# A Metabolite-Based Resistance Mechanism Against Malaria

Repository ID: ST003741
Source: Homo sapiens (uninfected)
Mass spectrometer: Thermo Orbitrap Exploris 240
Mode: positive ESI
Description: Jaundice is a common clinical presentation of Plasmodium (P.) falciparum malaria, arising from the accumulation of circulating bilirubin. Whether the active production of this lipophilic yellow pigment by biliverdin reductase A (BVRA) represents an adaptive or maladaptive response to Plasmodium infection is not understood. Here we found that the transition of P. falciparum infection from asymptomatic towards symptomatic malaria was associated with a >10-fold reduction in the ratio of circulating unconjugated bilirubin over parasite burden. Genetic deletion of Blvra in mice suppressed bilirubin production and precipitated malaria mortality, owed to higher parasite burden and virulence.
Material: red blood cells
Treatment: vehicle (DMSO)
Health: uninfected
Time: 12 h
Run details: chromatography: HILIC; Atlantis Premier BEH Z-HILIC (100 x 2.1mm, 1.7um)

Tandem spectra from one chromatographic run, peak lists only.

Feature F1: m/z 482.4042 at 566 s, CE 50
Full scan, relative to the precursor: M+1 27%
        mass      rel_int
     89.0600          100
    269.2828           45
    315.8867           47
    415.7173           50

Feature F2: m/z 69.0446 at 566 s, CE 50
        mass      rel_int
     48.2582            9
     53.3385           10
     54.2595            9
     56.2909            9
     58.4530            9
     69.0446          100

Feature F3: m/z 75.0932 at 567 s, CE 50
        mass      rel_int
     46.0650           96
     47.0683          100
     47.4045           28
     63.0728           34

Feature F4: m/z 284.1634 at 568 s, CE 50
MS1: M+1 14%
        mass      rel_int
     69.0378           26
     74.0280           25
     96.1255           26
    112.8674           26
    239.1062          100

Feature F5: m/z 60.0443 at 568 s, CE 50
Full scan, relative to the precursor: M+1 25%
        mass      rel_int
     42.0338            3
     43.0178           36
     52.7706            1
     56.8045            1
     60.0443          100

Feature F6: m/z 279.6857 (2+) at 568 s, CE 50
        mass      rel_int
     60.0808            6
     67.0542            3
     70.0650           13
     84.0807           19
    120.0807           19
    128.1070            4
    138.0912            5
    183.1490           20
    195.1487            4
    206.1518           42
    240.1705            4
    279.6862          100
    306.2175           13
    334.2117            3

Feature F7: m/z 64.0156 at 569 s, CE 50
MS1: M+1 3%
        mass      rel_int
     46.0881          100
     47.4685           71

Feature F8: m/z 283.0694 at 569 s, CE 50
        mass      rel_int
     58.1659           11
     59.4943           11
     74.8195           11
     80.5554           14
    117.7082           11
    239.1054          100
    283.0700           97

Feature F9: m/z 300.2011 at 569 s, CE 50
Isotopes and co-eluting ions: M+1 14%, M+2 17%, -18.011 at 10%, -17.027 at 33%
        mass      rel_int
     50.2492           59
     72.0585           61
     79.6204           62
     89.0598          100
    112.4669           62
    155.9164           60

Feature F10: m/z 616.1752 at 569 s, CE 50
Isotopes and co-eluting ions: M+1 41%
        mass      rel_int
    171.0284           11
    438.3279           12
    483.1272           16
    497.1401           29
    498.1488           70
    515.1972           12
    557.1599           63
    616.1744          100

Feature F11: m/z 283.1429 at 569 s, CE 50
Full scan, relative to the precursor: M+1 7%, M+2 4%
        mass      rel_int
     57.1960            5
     57.3952            5
     64.4685            5
     68.8690            7
     79.8420            6
    131.1170            7
    239.1061          100

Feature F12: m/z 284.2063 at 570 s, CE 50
        mass      rel_int
     61.0191           10
    131.1180           18
    239.1058          100
    240.1092           25

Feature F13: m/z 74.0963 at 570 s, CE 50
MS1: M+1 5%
        mass      rel_int
     46.0650           10
     74.0963          100

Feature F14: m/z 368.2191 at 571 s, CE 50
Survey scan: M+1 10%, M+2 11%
        mass      rel_int
     64.5575           88
    118.8010          100
    146.2273          100
    224.2876           90
    226.1661           98

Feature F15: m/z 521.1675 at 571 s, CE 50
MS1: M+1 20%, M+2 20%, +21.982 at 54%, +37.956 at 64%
        mass      rel_int
     72.0869            4
    123.8871            4
    261.0874            5
    262.1283            5
    283.0696          100
    283.1058            8
    398.9833            4

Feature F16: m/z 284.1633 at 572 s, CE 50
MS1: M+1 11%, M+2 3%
        mass      rel_int
    143.0682           44
    239.1084           51
    240.1089           92
    241.1046          100

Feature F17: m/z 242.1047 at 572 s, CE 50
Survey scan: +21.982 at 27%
        mass      rel_int
     54.2276           14
     56.1134           11
     71.9119           14
     85.3459           13
     94.3706           13
    189.5071           14
    242.1056          100

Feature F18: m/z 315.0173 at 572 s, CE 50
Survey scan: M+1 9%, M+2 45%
        mass      rel_int
     69.4395           68
    153.4858           65
    159.2757           64
    270.3364           62
    315.0151          100

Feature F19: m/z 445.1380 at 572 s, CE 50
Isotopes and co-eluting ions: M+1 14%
        mass      rel_int
     74.0061           56
     75.0132           60
    138.0548           94
    170.0270          100
    425.3622           60
    425.8804           59

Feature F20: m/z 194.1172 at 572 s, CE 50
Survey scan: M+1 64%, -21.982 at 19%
        mass      rel_int
     58.0652           36
    107.0489           20
    132.9311           10
    135.0441          100
    194.1171           53

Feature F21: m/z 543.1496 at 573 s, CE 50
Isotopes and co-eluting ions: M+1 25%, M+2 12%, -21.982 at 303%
        mass      rel_int
     84.2983            6
    116.3304            6
    171.1334            6
    283.0704          100
    334.2178            7

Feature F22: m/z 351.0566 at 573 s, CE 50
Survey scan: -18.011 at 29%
        mass      rel_int
    123.1685           21
    192.2561           26
    242.7642           23
    283.0687          100

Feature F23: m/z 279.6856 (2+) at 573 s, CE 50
        mass      rel_int
     60.0807            8
     67.0542            7
     70.0651           16
     84.0807           26
    120.0806           26
    128.1071            5
    138.0915            6
    183.1493           27
    195.1489            4
    206.1518           52
    240.1708            8
    241.1546            4
    279.6862          100
    306.2180           16

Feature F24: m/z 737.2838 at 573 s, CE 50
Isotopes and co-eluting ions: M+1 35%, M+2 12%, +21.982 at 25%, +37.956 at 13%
        mass      rel_int
    157.1333            4
    261.0878          100

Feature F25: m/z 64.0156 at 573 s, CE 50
        mass      rel_int
     41.0162           78
     44.7946           86
     46.9129           80
     47.6763           80
     49.4503           83
     51.2314           84
     54.4216           86
     55.2266           88
     55.6450           81
     56.9557           85
     61.0413          100
     61.5493           78
     61.8547           89
     62.0375           88

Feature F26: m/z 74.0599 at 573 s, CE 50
        mass      rel_int
     46.0650          100
     74.0603            9

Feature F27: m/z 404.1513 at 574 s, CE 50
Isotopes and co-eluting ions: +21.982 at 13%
        mass      rel_int
     74.0241           22
    166.0542           19
    239.1054          100
    302.1033           16
    332.2888           17

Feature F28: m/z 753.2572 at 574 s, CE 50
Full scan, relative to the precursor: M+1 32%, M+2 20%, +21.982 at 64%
        mass      rel_int
    136.0652            6
    276.9670            7
    277.0606          100
    515.1490           10

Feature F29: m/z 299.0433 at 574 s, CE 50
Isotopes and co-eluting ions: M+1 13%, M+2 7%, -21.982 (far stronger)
        mass      rel_int
     59.0603           44
     88.9962           20
    129.0009           20
    299.0458          100

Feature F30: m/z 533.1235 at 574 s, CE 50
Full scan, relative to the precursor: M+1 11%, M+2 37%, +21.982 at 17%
        mass      rel_int
    183.0065            2
    201.0168            2
    234.9699            3
    262.9972            2
    264.9792            3
    293.0113            6
    295.0253          100
    336.0528            6
    533.1289            4

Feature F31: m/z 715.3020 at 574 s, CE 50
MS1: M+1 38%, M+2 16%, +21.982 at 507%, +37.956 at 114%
        mass      rel_int
    131.1181           10
    152.0377            4
    239.1059          100
    239.1365            6
    272.2278            4
    694.9135            3

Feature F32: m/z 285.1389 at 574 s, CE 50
        mass      rel_int
     75.9803           15
    111.0119           15
    131.1180           18
    239.1061           15
    240.1092           82
    241.1015          100

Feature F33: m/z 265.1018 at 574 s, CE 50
        mass      rel_int
     66.7662            7
     88.0312            8
     99.1442            8
    101.1763            8
    114.0724           15
    125.3604            8
    247.0918          100

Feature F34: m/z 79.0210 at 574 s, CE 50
        mass      rel_int
     63.9978           24
     79.0211          100

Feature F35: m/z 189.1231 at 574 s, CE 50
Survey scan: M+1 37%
        mass      rel_int
     54.6757           55
     56.4515           47
     84.0809          100
     97.8694           43
    180.3447           58

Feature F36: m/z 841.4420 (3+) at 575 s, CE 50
        mass      rel_int
    228.4159           83
    251.8000           74
    282.1036           77
    570.1951           84
    668.0843          100

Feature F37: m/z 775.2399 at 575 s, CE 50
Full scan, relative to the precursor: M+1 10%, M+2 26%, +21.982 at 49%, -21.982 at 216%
        mass      rel_int
     86.0063            3
    277.0578           10
    299.0442          100
    407.0256            5
    531.4675            4
    537.1326            9

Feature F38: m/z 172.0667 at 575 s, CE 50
        mass      rel_int
     60.0565           58
     67.0541            7
     77.0273          100
     78.0365           14
    107.0658           19
    154.0447            8

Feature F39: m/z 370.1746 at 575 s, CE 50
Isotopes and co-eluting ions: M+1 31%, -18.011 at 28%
        mass      rel_int
     60.0439            9
     90.0551           45
    132.0767          100
    175.9505           11

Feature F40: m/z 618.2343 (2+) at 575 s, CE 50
        mass      rel_int
    261.0902          100
    324.4050           33
    354.3582           35
    500.1511           46

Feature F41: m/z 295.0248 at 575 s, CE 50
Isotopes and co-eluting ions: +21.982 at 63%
        mass      rel_int
     58.9174            8
     59.6722            8
     61.5681            7
     80.1713            9
    110.7793            8
    120.3967            8
    134.7407            8
    257.9053            9
    289.6556            8
    295.0255          100

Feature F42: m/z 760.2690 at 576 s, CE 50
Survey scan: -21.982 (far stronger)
        mass      rel_int
    239.1062           11
    261.0880           14
    283.0692          100
    284.0727           50
    356.1962            4
    649.6105            4

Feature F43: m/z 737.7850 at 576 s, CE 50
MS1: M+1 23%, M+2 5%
        mass      rel_int
    157.1333            4
    261.0876          100
    262.0904            6

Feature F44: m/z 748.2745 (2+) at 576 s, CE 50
        mass      rel_int
    202.3505           12
    261.0881           87
    283.0696          100
    534.6540           11
    755.1666           11
    846.3074           12

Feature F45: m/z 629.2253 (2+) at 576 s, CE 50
        mass      rel_int
    174.3343           35
    222.3003           34
    261.0875           66
    283.0710          100
    386.0243           41
    719.5359           35

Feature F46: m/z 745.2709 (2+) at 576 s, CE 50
        mass      rel_int
    261.0864          100
    277.0623           60
    507.1781           76

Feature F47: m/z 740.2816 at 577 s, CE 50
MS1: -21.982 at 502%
        mass      rel_int
    157.1335            5
    201.2487            4
    261.0878          100
    262.0908           69
    263.0836           50
    264.0889           18
    521.2418            5
    550.1501            4

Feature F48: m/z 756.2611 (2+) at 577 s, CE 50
        mass      rel_int
    154.8793           29
    162.0777           28
    172.0799           30
    228.4330           46
    277.0625           79
    278.0654           57
    279.0612          100
    280.0618           35
    290.7839           27
    481.9260           30
    593.6267           34
    955.3266           31

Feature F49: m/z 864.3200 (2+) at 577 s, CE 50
        mass      rel_int
    196.7829            6
    261.0880          100
    277.0615           55
    499.1868           17
    521.5114            6
   1428.8815            7

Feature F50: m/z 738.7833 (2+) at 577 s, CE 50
        mass      rel_int
    157.1329            4
    261.0878          100
    262.0907           36
    263.0844           14

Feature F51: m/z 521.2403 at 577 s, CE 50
        mass      rel_int
     61.6440            8
     62.4746            8
     64.7255            8
     78.3573            7
     87.0358            8
    283.0696          100

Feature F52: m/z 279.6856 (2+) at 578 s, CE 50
        mass      rel_int
     60.0806            7
     70.0651           13
     84.0808           21
     98.0786            6
     98.3249            6
     98.9000            5
    104.2992            6
    120.0807           24
    183.1486           28
    206.1519           46
    240.1699            7
    244.7842            5
    279.6857          100
    306.2181           20

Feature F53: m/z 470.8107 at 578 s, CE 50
        mass      rel_int
     64.5770           79
    186.8054           71
    224.8206           69
    291.8029          100

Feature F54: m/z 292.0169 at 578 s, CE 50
        mass      rel_int
     99.9479           18
    130.9127           12
    170.0140           25
    178.9344           18
    209.9501           15
    233.9776           19
    251.9865           29
    262.0056          100

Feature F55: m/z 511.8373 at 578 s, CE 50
        mass      rel_int
     77.8818           87
     79.3376           97
     81.2873           95
    133.1649          100
    263.5331           94

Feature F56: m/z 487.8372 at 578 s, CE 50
        mass      rel_int
     57.6147           64
     78.6167           69
     86.4935           66
    177.3808           66
    228.4218          100
    358.5135           76

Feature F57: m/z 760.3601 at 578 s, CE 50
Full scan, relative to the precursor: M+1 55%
        mass      rel_int
    239.1050          100
    283.0704           79
    284.0723           51
    287.0466           16
    751.9807           17

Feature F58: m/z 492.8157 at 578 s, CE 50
        mass      rel_int
     52.4398           86
     57.0754           93
     66.1409           92
     88.8256           92
    149.8217           80
    166.9008           79
    367.5500          100

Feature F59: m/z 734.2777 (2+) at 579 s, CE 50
        mass      rel_int
    239.1058          100
    277.0527           64
    295.0625           10
    394.0107            8
    515.1512           73
    579.1926            8
    618.2014            8
    953.3441            9
   1119.3341            8

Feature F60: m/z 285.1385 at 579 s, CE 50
        mass      rel_int
    131.1174           16
    239.1057           19
    240.1090          100
    241.1016           72

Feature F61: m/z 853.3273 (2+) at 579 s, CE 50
        mass      rel_int
    239.0769           10
    239.1058          100
    277.0610           63
    515.1532           15

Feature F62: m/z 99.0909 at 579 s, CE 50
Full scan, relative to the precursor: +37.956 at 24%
        mass      rel_int
     43.5611           78
     46.8158           83
     67.0023          100
     67.9750           93

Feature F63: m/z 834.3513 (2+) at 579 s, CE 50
        mass      rel_int
    228.4291           11
    239.1060          100
    971.2337           10
   1126.3292            9

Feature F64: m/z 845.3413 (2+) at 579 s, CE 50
        mass      rel_int
    229.2524           12
    239.1055           97
    261.0885          100
    344.0196           14
    872.2514           12

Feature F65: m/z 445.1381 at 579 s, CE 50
        mass      rel_int
     75.0136           99
    121.0742           52
    162.0221          100
    213.0684           57

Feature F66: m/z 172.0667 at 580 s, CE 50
        mass      rel_int
     60.0567           34
     77.0273          100
     78.0363           20
    109.1012           14
    154.0432           12

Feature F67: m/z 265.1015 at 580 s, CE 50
        mass      rel_int
    114.0725           15
    184.8118            5
    214.9080            4
    247.0919          100

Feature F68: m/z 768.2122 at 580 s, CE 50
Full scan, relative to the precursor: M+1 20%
        mass      rel_int
    157.1334           39
    239.1040           16
    251.9858           20
    262.0078           68
    267.3366           14
    292.0270          100
    293.0263           46
    448.1411           15
    500.1004           18
    530.1214           66
    634.3625           15
    676.8696           16

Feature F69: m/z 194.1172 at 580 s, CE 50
        mass      rel_int
     97.0762           40
    129.9092           29
    135.0443          100
    146.8955           30
    155.1506           30
    194.1178           93

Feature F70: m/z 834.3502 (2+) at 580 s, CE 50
        mass      rel_int
    193.1246            8
    239.1058          100
    240.1100           15
    334.9803            8
    404.3181           13
    876.1972            9
    908.2426           10

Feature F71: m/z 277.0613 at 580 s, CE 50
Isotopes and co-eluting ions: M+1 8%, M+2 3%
        mass      rel_int
     88.8832            2
    277.0618          100

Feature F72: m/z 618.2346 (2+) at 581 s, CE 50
        mass      rel_int
    140.3730           54
    215.8788           54
    261.0891          100
    273.4969           58
    862.9570           66

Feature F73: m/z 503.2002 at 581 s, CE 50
        mass      rel_int
    100.9674            4
    114.0722            7
    221.0952            6
    239.1062           31
    247.0916          100
    247.1217            7
    263.0845            7
    265.1034            7
    290.1309            4
    402.8372            4
    427.9980            4

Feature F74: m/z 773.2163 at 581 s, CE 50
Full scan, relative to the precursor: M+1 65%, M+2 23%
        mass      rel_int
    259.9149            8
    295.0260           21
    296.0252           37
    297.0208          100
    298.0233           82
    535.1245           22
    536.1230           32
    703.1702            8

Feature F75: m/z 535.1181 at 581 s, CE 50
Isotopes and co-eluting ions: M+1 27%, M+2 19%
        mass      rel_int
    295.0249            9
    296.0229           17
    297.0216           65
    298.0230          100

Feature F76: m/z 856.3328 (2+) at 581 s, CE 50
        mass      rel_int
    155.6246           25
    186.2154           25
    189.9614           26
    203.4905           26
    239.1065           31
    261.0883          100
    266.6400           24

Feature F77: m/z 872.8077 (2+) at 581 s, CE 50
        mass      rel_int
    228.4338           15
    277.0609          100
    367.2899           10
    859.9836           15

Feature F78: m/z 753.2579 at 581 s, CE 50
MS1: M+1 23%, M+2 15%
        mass      rel_int
    155.8135           35
    185.2371           37
    277.0615           99
    279.0602          100

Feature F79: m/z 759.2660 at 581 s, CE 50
        mass      rel_int
    239.1061           11
    259.1846            6
    261.0858            8
    283.0699          100

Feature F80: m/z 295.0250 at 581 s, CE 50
        mass      rel_int
     64.0138            6
    109.8712            6
    234.9694           13
    293.0089            9
    295.0255          100

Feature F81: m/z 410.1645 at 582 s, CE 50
        mass      rel_int
     80.2327           16
     94.5721           16
     99.9843           16
    112.9122           15
    121.7369           17
    128.5799           15
    239.1055          100

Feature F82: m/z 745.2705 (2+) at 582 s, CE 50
        mass      rel_int
    188.5954           21
    247.0940           24
    261.0343           22
    261.0880          100
    277.0636           50
    845.0635           22

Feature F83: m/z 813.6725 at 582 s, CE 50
        mass      rel_int
     96.9316           87
    127.0032           93
    144.9181           94
    241.7779           93
    320.9207           90
    334.4058          100
    337.7350           85

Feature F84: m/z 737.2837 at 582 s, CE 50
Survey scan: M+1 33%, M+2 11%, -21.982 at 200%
        mass      rel_int
    157.1333            4
    261.0877          100

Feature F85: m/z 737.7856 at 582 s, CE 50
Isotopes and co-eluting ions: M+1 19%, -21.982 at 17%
        mass      rel_int
    157.1334            4
    261.0878          100
    262.0908            7

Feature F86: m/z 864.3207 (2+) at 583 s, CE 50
        mass      rel_int
    175.9763            7
    261.0875          100
    277.0619           62
    343.7670            8
    773.5140            9

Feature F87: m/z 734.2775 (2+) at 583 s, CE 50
        mass      rel_int
    161.9784           10
    239.1059          100
    240.1079           18
    277.0530           73
    278.0552           17
    295.0642           15
    309.6971           13
    515.1520           57
    516.1570           14
    517.1591           20

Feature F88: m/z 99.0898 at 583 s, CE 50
        mass      rel_int
     50.0303           59
     53.8957           65
     63.0497          100

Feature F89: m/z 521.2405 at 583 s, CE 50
        mass      rel_int
     61.2407           20
     68.4629           21
     76.0120           17
    283.0693          100
    333.0159           20

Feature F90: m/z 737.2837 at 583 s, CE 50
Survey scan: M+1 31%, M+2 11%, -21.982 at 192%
        mass      rel_int
    157.1336            5
    261.0878          100
    262.0909           17
    263.0843           43

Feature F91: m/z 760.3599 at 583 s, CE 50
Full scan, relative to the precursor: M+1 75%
        mass      rel_int
    129.8918           19
    239.1058          100
    275.7575           23
    283.0699           60
    293.8196           21
